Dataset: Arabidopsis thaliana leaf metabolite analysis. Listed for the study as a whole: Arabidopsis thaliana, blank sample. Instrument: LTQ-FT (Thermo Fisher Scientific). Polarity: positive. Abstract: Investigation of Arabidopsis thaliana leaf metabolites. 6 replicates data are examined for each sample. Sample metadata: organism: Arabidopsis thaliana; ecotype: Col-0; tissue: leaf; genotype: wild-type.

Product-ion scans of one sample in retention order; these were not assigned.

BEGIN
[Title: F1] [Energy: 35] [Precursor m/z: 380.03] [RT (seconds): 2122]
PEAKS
311.93   999
310.02   894
310.98   412
313.02   102
END

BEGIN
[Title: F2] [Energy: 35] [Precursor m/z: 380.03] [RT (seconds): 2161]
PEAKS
312.00   999
309.99   595
311.09   530
313.07   111
END

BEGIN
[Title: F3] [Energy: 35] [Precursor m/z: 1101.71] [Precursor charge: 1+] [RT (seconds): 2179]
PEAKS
665.23   999
1043.36   359
666.28   247
1083.57   231
647.26   210
485.29   118
1044.55   111
1084.55   100
486.15   100
892.34   98
810.67   71
607.30   58
504.28   55
648.25   55
339.18   51
891.50   49
834.44   40
END

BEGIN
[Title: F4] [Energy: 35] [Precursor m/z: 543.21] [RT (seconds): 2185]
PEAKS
525.00   999
191.21   307
420.89   221
507.07   165
481.01   140
524.36   138
335.03   74
443.14   68
403.14   56
429.24   47
294.85   44
END

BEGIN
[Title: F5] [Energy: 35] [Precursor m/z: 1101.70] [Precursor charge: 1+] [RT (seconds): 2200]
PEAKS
665.28   999
1043.43   375
647.20   232
666.26   228
1083.63   214
607.43   116
486.23   107
485.27   104
892.57   102
1084.62   100
891.73   90
1044.54   69
648.34   59
339.20   56
745.24   46
632.25   44
859.22   43
834.23   40
END

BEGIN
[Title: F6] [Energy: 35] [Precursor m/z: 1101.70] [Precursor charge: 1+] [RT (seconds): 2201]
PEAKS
665.25   999
1043.46   333
666.27   304
1083.63   262
647.29   177
892.33   132
607.33   99
485.20   93
1084.75   81
1044.48   79
486.21   75
648.23   63
504.27   54
339.18   47
859.31   42
END

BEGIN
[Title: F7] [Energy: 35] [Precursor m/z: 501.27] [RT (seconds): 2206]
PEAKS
321.15   999
339.10   684
483.11   274
END

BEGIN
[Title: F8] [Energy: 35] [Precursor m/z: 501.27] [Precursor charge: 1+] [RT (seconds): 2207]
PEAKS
321.16   999
339.09   749
483.13   285
END

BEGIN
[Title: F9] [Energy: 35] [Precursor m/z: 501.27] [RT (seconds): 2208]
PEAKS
321.19   999
339.08   697
483.10   256
END

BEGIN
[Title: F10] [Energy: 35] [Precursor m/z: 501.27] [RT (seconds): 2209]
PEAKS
321.29   999
339.21   673
483.13   271
338.55   98
END

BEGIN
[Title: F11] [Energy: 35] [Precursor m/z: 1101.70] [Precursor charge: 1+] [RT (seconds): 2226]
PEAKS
665.26   999
1043.55   390
647.30   240
666.31   227
1083.49   223
892.35   115
1084.63   103
486.19   96
485.30   85
607.36   75
648.30   72
339.13   56
834.31   48
893.50   45
END

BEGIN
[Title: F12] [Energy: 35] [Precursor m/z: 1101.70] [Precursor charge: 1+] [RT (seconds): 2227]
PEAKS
665.24   999
1043.37   270
666.29   256
647.21   178
1083.57   169
485.34   149
1084.55   107
892.31   97
1044.35   81
607.18   77
648.30   70
486.25   65
891.38   56
834.43   42
745.36   42
END

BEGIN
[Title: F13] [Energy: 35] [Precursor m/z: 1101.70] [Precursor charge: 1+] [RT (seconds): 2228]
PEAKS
665.27   999
1043.39   370
647.23   219
1083.63   210
666.29   174
485.23   129
892.34   119
1084.59   93
607.22   90
486.18   88
1044.37   75
648.30   71
811.15   68
339.24   59
891.37   53
504.32   49
834.29   44
536.12   43
END

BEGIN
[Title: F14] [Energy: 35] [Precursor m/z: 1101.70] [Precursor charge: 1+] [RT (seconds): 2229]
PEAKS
665.29   999
1043.42   411
666.37   262
1083.57   223
647.32   209
485.33   160
892.30   136
811.30   111
1084.69   99
1044.57   93
486.25   78
648.40   58
834.32   57
607.48   53
339.11   47
810.64   45
859.44   40
END

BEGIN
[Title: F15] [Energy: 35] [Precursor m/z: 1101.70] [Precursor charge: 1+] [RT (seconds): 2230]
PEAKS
665.21   999
1043.43   351
1083.61   304
666.26   293
647.28   215
485.22   138
892.49   118
607.30   112
1084.62   111
810.68   104
486.21   97
891.77   85
648.24   77
339.17   68
834.43   55
1044.36   55
811.63   52
536.34   46
632.18   43
504.27   42
END

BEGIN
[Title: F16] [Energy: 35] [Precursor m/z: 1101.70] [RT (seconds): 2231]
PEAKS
665.28   999
1043.37   358
666.37   300
1083.56   189
647.29   174
892.31   120
485.29   115
1084.59   114
648.36   114
1044.42   102
607.31   98
486.33   96
811.80   71
810.77   59
834.33   56
859.24   52
891.34   46
END

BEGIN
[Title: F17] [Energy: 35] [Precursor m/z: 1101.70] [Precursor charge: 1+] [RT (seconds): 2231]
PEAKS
665.29   999
666.27   298
1043.43   283
1083.54   242
647.24   234
485.35   118
892.35   112
1084.50   98
486.40   95
607.19   92
1044.45   91
810.76   78
811.53   71
339.18   56
648.29   50
834.45   42
632.31   41
504.24   40
END

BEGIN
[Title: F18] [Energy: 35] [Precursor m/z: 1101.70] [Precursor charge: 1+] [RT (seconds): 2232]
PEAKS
665.27   999
1043.42   302
666.25   300
1083.54   290
647.28   238
811.02   164
892.34   152
485.26   140
607.39   100
1084.62   100
486.19   92
1044.59   79
339.22   71
891.46   65
648.41   51
504.18   51
632.31   42
END

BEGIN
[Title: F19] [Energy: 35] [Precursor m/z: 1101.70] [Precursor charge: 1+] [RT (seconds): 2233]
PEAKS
665.25   999
1043.42   420
1083.46   270
666.35   262
647.30   259
485.27   131
892.30   125
1084.54   122
486.28   112
607.20   87
648.29   73
811.44   68
1044.57   54
810.50   53
891.40   51
504.32   43
834.29   43
END

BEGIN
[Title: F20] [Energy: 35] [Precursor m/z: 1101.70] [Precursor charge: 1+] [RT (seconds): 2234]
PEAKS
665.24   999
1043.43   356
1083.62   216
647.26   188
666.26   177
892.35   110
485.25   108
1084.61   103
486.17   102
607.18   91
810.74   65
648.37   61
339.16   56
1044.53   51
859.26   50
504.25   48
END

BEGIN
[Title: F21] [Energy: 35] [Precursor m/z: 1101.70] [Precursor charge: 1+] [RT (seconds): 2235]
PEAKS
665.26   999
1043.41   348
666.33   280
1083.49   248
647.30   205
485.26   158
892.39   149
1084.73   125
607.29   116
1044.54   96
486.22   93
648.22   72
938.37   57
811.47   57
339.21   54
810.72   51
891.60   48
745.43   40
END

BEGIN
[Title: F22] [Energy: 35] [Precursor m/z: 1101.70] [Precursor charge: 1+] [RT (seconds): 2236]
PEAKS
665.24   999
1043.42   336
1083.59   266
666.33   242
647.20   199
485.24   133
892.35   125
486.29   109
1084.62   103
607.25   89
891.48   79
1044.34   62
504.28   56
938.40   55
648.37   50
811.36   49
339.18   48
970.41   43
END

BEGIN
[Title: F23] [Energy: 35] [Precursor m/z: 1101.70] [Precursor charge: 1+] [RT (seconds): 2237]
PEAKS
665.22   999
1043.41   314
647.30   265
1083.51   263
666.29   201
485.25   113
486.21   109
1084.62   105
892.37   104
607.29   76
891.50   62
938.24   61
339.18   54
648.42   48
632.33   47
1044.44   42
END

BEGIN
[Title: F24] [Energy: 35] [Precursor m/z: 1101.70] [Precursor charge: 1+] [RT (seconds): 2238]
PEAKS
665.23   999
1043.39   370
666.28   256
1083.60   235
647.30   202
485.33   169
1084.57   103
892.35   96
607.27   96
486.35   94
648.30   93
1044.42   87
938.39   68
339.15   60
745.29   60
891.65   60
834.47   42
811.10   41
632.48   40
END

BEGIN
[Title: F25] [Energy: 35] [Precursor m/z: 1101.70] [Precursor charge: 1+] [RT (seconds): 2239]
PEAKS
665.27   999
1043.40   339
666.27   249
1083.54   220
647.31   202
892.38   144
485.30   124
1084.50   113
486.18   110
607.27   89
938.36   68
891.55   60
648.29   56
339.04   54
1044.52   45
632.28   44
834.51   41
745.34   40
END

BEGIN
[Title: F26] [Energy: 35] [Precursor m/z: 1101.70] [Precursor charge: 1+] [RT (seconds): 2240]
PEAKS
665.29   999
1043.43   356
1083.58   246
647.25   215
666.31   161
485.27   133
892.42   124
1084.65   113
486.28   103
607.28   94
891.62   71
648.29   70
938.34   67
834.39   55
1044.49   50
1082.95   48
339.20   46
END

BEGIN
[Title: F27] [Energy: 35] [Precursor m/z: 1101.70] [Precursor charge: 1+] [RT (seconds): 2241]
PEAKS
665.22   999
1043.37   352
666.23   292
1083.57   214
647.19   197
892.37   127
485.27   121
1084.59   105
486.25   93
607.27   87
938.29   76
1044.58   69
632.26   55
648.27   54
339.17   46
891.33   45
939.44   45
810.59   43
988.35   43
859.39   43
END

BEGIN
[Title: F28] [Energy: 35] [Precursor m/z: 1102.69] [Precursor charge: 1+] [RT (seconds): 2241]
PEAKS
665.30   999
666.29   388
1043.41   329
1083.49   226
1044.43   225
647.35   181
1084.56   173
892.41   146
485.32   127
486.22   125
607.32   100
648.35   89
891.54   88
893.43   87
938.21   63
834.30   56
667.37   52
1085.65   49
339.17   45
END

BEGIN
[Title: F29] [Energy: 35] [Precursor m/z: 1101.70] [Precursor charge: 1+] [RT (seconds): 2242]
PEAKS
665.21   999
1043.47   393
666.36   253
1083.63   234
647.30   231
485.35   135
892.35   130
1084.66   97
607.25   81
1044.56   79
486.19   79
938.21   59
339.21   53
648.34   51
891.35   48
859.38   41
END

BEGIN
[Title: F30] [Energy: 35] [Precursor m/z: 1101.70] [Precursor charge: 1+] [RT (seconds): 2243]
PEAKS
665.25   999
1043.36   309
666.24   243
1083.55   197
647.21   182
485.26   137
1084.51   134
486.17   118
892.34   115
607.26   89
891.65   74
1044.51   72
648.29   63
339.23   51
938.23   46
746.07   45
745.34   45
859.36   45
810.93   44
632.36   42
608.24   42
END
